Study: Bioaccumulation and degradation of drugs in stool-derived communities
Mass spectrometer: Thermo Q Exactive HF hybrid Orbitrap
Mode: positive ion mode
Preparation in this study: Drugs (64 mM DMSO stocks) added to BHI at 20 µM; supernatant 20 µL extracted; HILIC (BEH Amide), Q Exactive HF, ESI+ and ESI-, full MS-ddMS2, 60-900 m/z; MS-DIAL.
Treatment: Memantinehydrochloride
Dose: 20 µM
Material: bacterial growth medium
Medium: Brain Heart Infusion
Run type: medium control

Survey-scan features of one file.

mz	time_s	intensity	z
130.086	149	2.5e6	-
245.161	149	2.3e6	-
681.322	149	2.0e6	-
546.292	149	1.8e6	1
373.245	149	1.5e6	-
187.108	149	1.5e6	-
245.150	149	1.4e6	-
245.124	149	1.2e6	-
354.200	149	1.2e6	-
262.119	149	1.1e6	-
310.174	149	1.1e6	-
367.150	149	1.0e6	-
74.931	149	9.7e5	-
141.066	149	9.2e5	-
568.275	149	8.1e5	-
620.272	149	7.8e5	-
224.176	149	7.5e5	-
156.077	149	6.3e5	-
294.155	149	4.0e5	-
147.089	149	4.0e5	-
322.175	149	3.8e5	-
226.119	149	3.6e5	-
238.107	149	3.4e5	-
696.367	149	2.8e6	-
551.300	149	1.9e6	2
328.139	149	9.9e5	-
122.064	149	8.1e5	-
183.113	149	6.5e5	-
316.150	149	3.4e5	-
225.121	150	2.8e6	1
708.381	150	1.6e6	-
222.121	150	1.2e6	-
89.071	150	9.4e5	-
573.783	150	7.3e5	-
181.058	150	6.7e5	-
134.113	150	6.5e5	-
194.022	150	4.8e5	-
243.134	150	1.8e6	-
124.087	150	1.5e6	-
730.362	150	1.1e6	-
607.275	150	1.1e6	2
798.350	150	5.2e5	-
146.165	150	4.1e5	-
588.304	150	3.8e5	-
245.051	150	3.4e6	1
185.115	150	2.5e6	-
247.103	150	1.8e6	1
381.026	150	1.7e6	-
525.267	150	1.3e6	1
315.090	150	1.2e6	-
547.249	150	1.2e6	1
267.072	150	9.4e5	-
259.103	150	8.0e5	-
383.078	150	7.9e5	-
245.090	150	7.6e5	-
350.121	150	7.5e5	-
641.270	150	7.4e5	2
335.059	150	6.7e5	-
165.013	150	6.3e5	-
201.087	150	5.7e5	-
675.263	150	5.1e5	2
709.256	150	4.5e5	2
327.090	150	4.4e5	-
403.046	150	4.2e5	-
517.000	150	3.7e5	-
372.103	150	3.6e5	-
362.020	151	3.1e6	1
313.038	151	1.9e6	-
294.032	151	1.7e6	-
634.876	151	1.4e6	-
136.076	151	9.1e5	-
165.055	151	8.7e5	-
176.066	151	8.4e5	-
770.851	151	7.1e5	-
838.838	151	6.7e5	-
132.003	151	5.8e5	-
449.013	151	5.0e5	-
569.230	151	4.8e5	-
236.112	151	4.6e5	-
497.994	151	4.0e5	-
105.043	151	3.6e5	-
307.083	151	3.5e5	-
434.000	151	4.2e6	1
498.901	151	4.0e6	1
501.987	151	2.6e6	1
566.889	151	2.5e6	1
569.975	151	1.3e6	1
637.962	151	9.6e5	-
702.863	151	9.1e5	-
430.007	151	8.5e5	-
437.086	151	8.3e5	-
301.110	151	8.1e5	-
369.098	151	7.0e5	-
573.061	151	6.0e5	-
705.949	151	5.8e5	-
203.077	151	5.7e5	-
773.936	151	3.9e5	-
637.218	151	3.9e5	-
119.083	152	8.5e5	-
206.040	152	7.5e5	-
170.100	152	7.3e5	-
80.131	152	5.9e5	-
577.227	152	3.8e5	-
163.047	152	3.6e5	-
541.168	152	3.4e5	-
126.137	152	3.0e6	-
70.066	152	2.0e6	-
394.158	152	5.0e5	-
274.027	152	4.7e5	-
523.211	152	4.6e5	-
703.304	152	4.4e5	-
589.146	152	3.3e5	-
146.118	152	3.9e6	1
301.075	152	2.8e6	-
369.062	152	1.2e6	-
277.113	152	9.9e5	-
513.951	152	8.9e5	-
399.235	152	8.2e5	-
345.101	152	6.9e5	-
381.062	152	5.8e5	-
437.049	152	5.7e5	-
218.152	152	5.3e5	-
581.937	152	4.4e5	-
338.119	152	4.4e5	-
331.085	152	4.3e5	-
449.050	152	3.9e5	-
424.217	152	3.8e5	-
233.087	153	4.5e6	1
148.034	153	4.1e6	-
228.022	153	2.7e6	-
377.976	153	2.5e6	-
174.050	153	2.2e6	-
296.009	153	2.1e6	-
433.242	153	2.0e6	-
499.178	153	2.0e6	1
497.204	153	1.7e6	-
445.963	153	1.7e6	-
236.071	153	1.6e6	-
255.132	153	1.5e6	-
216.022	153	1.5e6	-
279.134	153	1.5e6	-
180.074	153	1.4e6	-
521.160	153	9.7e5	-
376.187	153	9.0e5	-
491.250	153	8.5e5	-
263.098	153	7.8e5	-
380.143	153	7.5e5	-
284.009	153	7.1e5	-
363.997	153	6.3e5	-
330.140	153	6.2e5	-
275.061	153	5.8e5	-
519.186	153	5.1e5	-
555.245	153	4.8e5	-
338.169	153	4.3e5	-
304.124	153	4.3e5	-
372.112	153	3.8e5	-
402.125	153	3.8e5	-
192.024	153	3.6e5	-
265.059	153	3.5e5	-
69.034	153	3.5e6	-
475.222	153	2.5e6	1
393.026	153	1.0e6	-
274.176	153	8.4e5	-
318.202	153	7.8e5	-
243.078	153	7.6e5	-
379.047	153	7.3e5	-
296.158	153	6.5e5	-
215.040	153	6.3e5	-
461.013	153	5.9e5	-
340.185	153	5.7e5	-
299.059	153	5.5e5	-
398.127	153	5.2e5	-
374.229	153	5.0e5	-
467.175	153	4.8e5	-
648.262	153	4.2e5	-
528.302	153	4.2e5	-
252.096	153	3.7e5	-
300.192	153	3.6e5	-
247.080	154	2.2e6	-
221.095	154	2.2e6	-
325.038	154	2.2e6	1
311.059	154	1.5e6	-
225.035	154	1.2e6	-
209.092	154	8.3e5	-
153.066	154	7.4e5	-
173.092	154	7.0e5	-
271.040	154	6.9e5	-
536.269	154	6.0e5	-
552.215	154	5.8e5	-
382.195	154	5.7e5	-
384.113	154	5.4e5	-
348.159	154	5.0e5	-
358.197	154	4.7e5	-
440.128	154	3.5e5	-
184.094	154	2.9e6	-
227.103	154	2.7e6	-
303.056	154	2.4e6	1
530.233	154	1.9e6	1
167.081	154	1.8e6	-
360.213	154	1.7e6	-
